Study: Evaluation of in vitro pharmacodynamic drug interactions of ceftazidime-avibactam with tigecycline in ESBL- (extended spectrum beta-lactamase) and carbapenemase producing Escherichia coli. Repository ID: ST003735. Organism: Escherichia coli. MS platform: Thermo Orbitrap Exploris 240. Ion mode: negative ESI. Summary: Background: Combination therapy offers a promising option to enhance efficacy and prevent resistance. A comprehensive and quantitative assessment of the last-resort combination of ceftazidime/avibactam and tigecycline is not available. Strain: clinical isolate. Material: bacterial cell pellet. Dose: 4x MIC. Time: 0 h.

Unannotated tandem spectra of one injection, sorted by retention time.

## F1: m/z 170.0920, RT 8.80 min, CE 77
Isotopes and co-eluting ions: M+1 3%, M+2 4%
#m/z|Abundance [%]
170.0923|56.6
153.0656|100.0
72.0093|34.5

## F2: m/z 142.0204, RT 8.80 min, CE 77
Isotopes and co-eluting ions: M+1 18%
#m/z|Abundance [%]
125.0226|2.1
108.1034|1.9
60.0173|89.2
59.0139|100.0

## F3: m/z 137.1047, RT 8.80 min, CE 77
#m/z|Abundance [%]
137.1048|100.0
94.9807|6.0
93.0347|6.1

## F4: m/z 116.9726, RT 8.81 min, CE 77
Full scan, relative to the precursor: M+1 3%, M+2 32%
#m/z|Abundance [%]
99.0095|8.0
73.0296|100.0
59.0139|41.5

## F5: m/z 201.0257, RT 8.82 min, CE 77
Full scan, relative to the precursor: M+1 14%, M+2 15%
#m/z|Abundance [%]
201.0262|5.8
157.0362|8.7
119.0174|3.5
59.0139|100.0
47.9733|1.9

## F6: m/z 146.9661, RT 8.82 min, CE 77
#m/z|Abundance [%]
97.4820|4.9
73.8829|3.9
61.9885|100.0
61.1109|4.4

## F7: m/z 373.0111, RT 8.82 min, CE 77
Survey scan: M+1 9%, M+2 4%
#m/z|Abundance [%]
216.7347|1.6
165.6708|1.4
141.0171|57.5
127.0015|78.1
59.8696|1.6
59.0139|100.0

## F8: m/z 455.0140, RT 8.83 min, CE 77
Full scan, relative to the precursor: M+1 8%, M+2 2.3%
#m/z|Abundance [%]
439.9261|1.9
219.0388|1.6
209.0053|2.4
141.0385|1.6
141.0171|83.7
127.0015|78.6
59.0139|100.0

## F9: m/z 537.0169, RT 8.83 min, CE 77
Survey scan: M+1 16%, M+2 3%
#m/z|Abundance [%]
376.2478|1.4
223.0200|5.1
209.0053|5.9
141.0171|100.0
127.0014|88.1
59.0139|75.2

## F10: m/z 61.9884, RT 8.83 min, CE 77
#m/z|Abundance [%]
61.9884|100.0
45.9935|7.1

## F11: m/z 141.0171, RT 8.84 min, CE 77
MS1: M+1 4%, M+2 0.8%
#m/z|Abundance [%]
109.0103|1.1
61.0182|100.0
60.0173|10.9
59.0139|97.2

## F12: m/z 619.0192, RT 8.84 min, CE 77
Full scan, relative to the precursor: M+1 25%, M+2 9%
#m/z|Abundance [%]
291.0079|2.7
223.0204|9.0
209.0054|6.6
183.0627|1.0
141.0171|100.0
127.0015|62.4

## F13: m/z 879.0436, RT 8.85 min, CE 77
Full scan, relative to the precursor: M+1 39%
#m/z|Abundance [%]
387.0261|2.3
305.0232|14.3
223.0201|15.2
141.0171|100.0

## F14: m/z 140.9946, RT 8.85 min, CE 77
#m/z|Abundance [%]
59.0139|100.0

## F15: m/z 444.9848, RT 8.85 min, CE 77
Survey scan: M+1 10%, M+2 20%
#m/z|Abundance [%]
259.9441|2.8
218.0097|3.0
215.1460|2.5
198.9755|2.5
159.8386|2.9
141.0172|11.5
116.9727|100.0
76.8805|2.7
59.0140|18.9

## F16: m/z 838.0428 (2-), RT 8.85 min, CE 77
#m/z|Abundance [%]
387.0248|36.3
323.3835|24.2
305.0237|97.2
223.0202|100.0

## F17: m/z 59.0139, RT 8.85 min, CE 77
#m/z|Abundance [%]
59.0139|100.0
50.8083|30.9

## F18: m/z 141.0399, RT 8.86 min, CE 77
#m/z|Abundance [%]
59.0139|100.0

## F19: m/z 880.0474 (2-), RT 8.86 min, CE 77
#m/z|Abundance [%]
1074.6390|3.7
388.0288|23.3
387.0261|33.3
334.4562|3.4
306.0265|57.5
305.0231|100.0
304.9792|4.1
294.8766|3.5
224.0239|34.0
223.0462|6.5
223.0201|91.7
199.4074|3.1
160.1709|3.0

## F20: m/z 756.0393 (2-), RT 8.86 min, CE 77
#m/z|Abundance [%]
1396.7505|99.1
735.6635|94.4
730.6798|85.8
318.6071|85.7
153.5448|100.0

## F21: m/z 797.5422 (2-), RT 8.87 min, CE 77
#m/z|Abundance [%]
388.0284|1.2
387.0264|17.3
306.0259|3.9
305.0572|1.8
305.0231|100.0
224.0240|3.0
223.0488|1.4
223.0201|92.2

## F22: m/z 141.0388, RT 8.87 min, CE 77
#m/z|Abundance [%]
59.0139|100.0

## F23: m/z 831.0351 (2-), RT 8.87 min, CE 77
#m/z|Abundance [%]
1363.1909|100.0
1283.6948|87.6
988.5689|84.2
828.0424|97.1
544.2730|90.1
175.7639|74.8

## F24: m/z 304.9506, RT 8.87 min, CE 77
#m/z|Abundance [%]
141.0171|52.9
59.0139|100.0

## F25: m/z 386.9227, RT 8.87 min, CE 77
#m/z|Abundance [%]
141.0171|100.0
59.0139|90.4

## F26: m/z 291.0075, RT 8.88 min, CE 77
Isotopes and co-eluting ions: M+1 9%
#m/z|Abundance [%]
141.0171|22.7
127.0014|51.7
61.0598|1.2
59.0139|100.0

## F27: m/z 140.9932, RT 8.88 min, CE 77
#m/z|Abundance [%]
59.0139|100.0

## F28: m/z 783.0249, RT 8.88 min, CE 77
#m/z|Abundance [%]
566.5607|1.1
367.6742|1.0
305.0225|7.8
291.0072|7.1
223.0200|11.5
209.0049|9.3
141.0170|100.0
127.0014|41.1

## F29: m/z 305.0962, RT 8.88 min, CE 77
#m/z|Abundance [%]
141.0171|51.6
59.0139|100.0

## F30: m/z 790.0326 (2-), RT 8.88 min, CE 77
#m/z|Abundance [%]
353.3957|92.8
153.1977|100.0

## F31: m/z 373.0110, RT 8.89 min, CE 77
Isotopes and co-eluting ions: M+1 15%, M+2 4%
#m/z|Abundance [%]
141.0171|55.1
140.9962|1.0
127.0015|75.7
59.0139|100.0

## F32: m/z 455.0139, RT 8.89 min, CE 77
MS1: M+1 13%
#m/z|Abundance [%]
223.0210|1.1
209.0045|3.1
141.0171|79.2
127.0014|77.1
59.0139|100.0

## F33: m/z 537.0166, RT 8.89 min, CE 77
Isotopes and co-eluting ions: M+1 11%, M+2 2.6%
#m/z|Abundance [%]
223.0201|3.4
209.0050|5.3
141.0171|100.0
127.0015|75.0
59.0139|65.3

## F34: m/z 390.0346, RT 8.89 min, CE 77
#m/z|Abundance [%]
368.0787|12.1
143.9922|16.7
143.0220|33.2
142.0208|25.6
141.0173|38.7
93.0354|14.2
76.9284|12.6
61.9886|62.2
61.0183|21.7
60.0175|33.3
59.0139|100.0

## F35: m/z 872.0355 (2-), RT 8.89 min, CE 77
#m/z|Abundance [%]
1277.2571|56.7
480.2885|61.6
305.0227|100.0
223.0208|89.3

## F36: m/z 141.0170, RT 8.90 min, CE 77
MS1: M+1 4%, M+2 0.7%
#m/z|Abundance [%]
59.0139|100.0

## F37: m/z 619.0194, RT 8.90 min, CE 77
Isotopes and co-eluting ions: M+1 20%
#m/z|Abundance [%]
305.0232|2.3
291.0083|2.7
223.0204|6.8
209.0047|6.3
141.0171|100.0
127.0014|63.5

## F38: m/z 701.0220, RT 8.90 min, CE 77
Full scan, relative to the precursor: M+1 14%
#m/z|Abundance [%]
305.0217|4.0
291.0064|4.9
223.0200|9.5
209.0045|6.6
141.0171|100.0
127.0014|50.5

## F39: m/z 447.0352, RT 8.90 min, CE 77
#m/z|Abundance [%]
201.0259|100.0
157.0357|8.0
141.0171|10.6
118.9700|42.0
59.0139|67.4

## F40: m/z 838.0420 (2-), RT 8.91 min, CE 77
#m/z|Abundance [%]
1388.8552|24.5
387.0280|47.5
305.0229|100.0
267.1035|15.2
223.0202|63.0

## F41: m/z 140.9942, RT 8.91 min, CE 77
#m/z|Abundance [%]
59.0139|100.0

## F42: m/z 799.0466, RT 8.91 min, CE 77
#m/z|Abundance [%]
307.0277|3.1
306.0260|3.1
305.0225|6.8
225.0247|4.3
224.0248|2.3
223.0204|11.6
199.1209|1.3
152.9431|1.1
143.0213|15.6
142.1734|1.3
142.0202|17.3
141.0171|100.0

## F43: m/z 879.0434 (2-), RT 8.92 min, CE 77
#m/z|Abundance [%]
469.0283|2.6
387.0262|31.7
305.0231|100.0
223.0200|68.8

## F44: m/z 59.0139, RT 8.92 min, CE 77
#m/z|Abundance [%]
59.0140|100.0
52.7509|65.6

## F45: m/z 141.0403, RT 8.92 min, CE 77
#m/z|Abundance [%]
59.0139|100.0

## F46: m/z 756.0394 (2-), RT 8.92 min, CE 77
#m/z|Abundance [%]
589.3066|99.0
466.5056|89.2
283.1728|100.0
226.7575|96.1
223.0241|92.6

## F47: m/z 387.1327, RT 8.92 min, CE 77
#m/z|Abundance [%]
141.0172|100.0
59.0139|91.7

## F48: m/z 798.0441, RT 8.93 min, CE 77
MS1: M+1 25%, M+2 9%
#m/z|Abundance [%]
306.0264|5.0
305.0236|7.3
224.0234|4.6
223.0199|12.3
142.0204|24.9
141.0170|100.0

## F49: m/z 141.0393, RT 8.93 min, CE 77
#m/z|Abundance [%]
59.0139|100.0

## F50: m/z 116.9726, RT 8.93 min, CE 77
#m/z|Abundance [%]
73.0294|20.4
60.7962|12.3
59.0138|100.0
46.6067|12.3
45.3675|12.5
43.5230|11.4

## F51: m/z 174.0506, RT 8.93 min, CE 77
#m/z|Abundance [%]
92.0476|100.0
59.0140|6.7
58.4821|1.8
57.2154|2.0
56.4222|2.1
56.1246|1.7
55.9572|2.1
53.3604|1.8
47.3270|1.8
44.6961|2.3
